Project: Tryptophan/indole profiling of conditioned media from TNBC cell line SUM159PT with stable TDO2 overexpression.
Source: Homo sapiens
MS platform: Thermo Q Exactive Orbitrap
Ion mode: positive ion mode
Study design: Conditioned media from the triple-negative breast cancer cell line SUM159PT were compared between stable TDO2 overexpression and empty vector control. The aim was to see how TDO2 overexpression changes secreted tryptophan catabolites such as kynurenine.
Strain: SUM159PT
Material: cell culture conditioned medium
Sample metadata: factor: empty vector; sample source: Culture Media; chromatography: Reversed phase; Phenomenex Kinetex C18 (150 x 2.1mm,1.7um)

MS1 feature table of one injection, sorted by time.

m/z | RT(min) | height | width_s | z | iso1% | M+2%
705.589 | 1.92 | 1.5e4 | 3 | - | - | -
161.132 | 1.92 | 1.4e4 | 3 | - | - | -
780.552 | 1.92 | 1.4e4 | 3 | - | - | -
87.510 | 1.92 | 1.3e4 | 5 | - | - | -
838.629 | 1.92 | 1.3e4 | 5 | - | - | -
95.166 | 1.92 | 1.2e4 | 3 | - | - | -
720.588 | 1.92 | 1.2e4 | 3 | - | - | -
748.583 | 1.92 | 1.1e4 | 2 | - | - | -
183.149 | 1.92 | 1.1e4 | 3 | - | - | -
404.264 | 1.92 | 1.0e4 | 2 | - | - | -
732.608 | 1.92 | 9.7e3 | 2 | - | - | -
836.614 | 1.92 | 9.7e3 | 6 | - | - | -
704.521 | 1.92 | 9.6e3 | 4 | - | - | -
314.341 | 1.92 | 9.4e3 | 2 | - | - | -
834.597 | 1.92 | 9.1e3 | 3 | - | - | -
743.540 | 1.92 | 9.0e3 | 3 | - | - | -
299.148 | 1.92 | 8.7e3 | 3 | - | - | -
285.169 | 1.92 | 8.7e3 | 2 | - | - | -
769.556 | 1.92 | 8.4e3 | 3 | - | - | -
92.500 | 1.92 | 8.3e3 | 6 | - | - | -
90.065 | 1.92 | 7.9e3 | 3 | - | - | -
784.512 | 1.92 | 7.6e3 | 3 | - | - | -
357.059 | 1.92 | 7.4e3 | 3 | - | - | -
215.164 | 1.93 | 1.7e4 | 2 | - | - | -
442.337 | 1.93 | 1.1e4 | 2 | - | - | -
297.184 | 1.93 | 6.4e3 | 2 | - | - | -
201.148 | 1.93 | 5.0e3 | 4 | - | - | -
343.295 | 1.94 | 5.1e5 | 2 | 1 | 18 | -
317.195 | 1.94 | 3.1e4 | 2 | - | - | -
365.277 | 1.94 | 1.4e4 | 1 | - | - | -
331.247 | 1.95 | 5.9e4 | 2 | 1 | 23 | -
322.185 | 1.95 | 4.1e4 | 2 | - | - | -
295.226 | 1.95 | 3.3e4 | 3 | 1 | 20 | -
277.128 | 1.95 | 3.1e4 | 2 | - | - | -
299.110 | 1.95 | 2.6e4 | 2 | - | - | -
313.237 | 1.95 | 2.3e4 | 2 | - | - | -
353.230 | 1.95 | 1.6e4 | 3 | - | - | -
339.178 | 1.95 | 9.9e3 | 2 | - | - | -
399.237 | 1.95 | 8.8e3 | 1 | - | - | -
434.274 | 1.95 | 4.9e3 | 2 | - | - | -
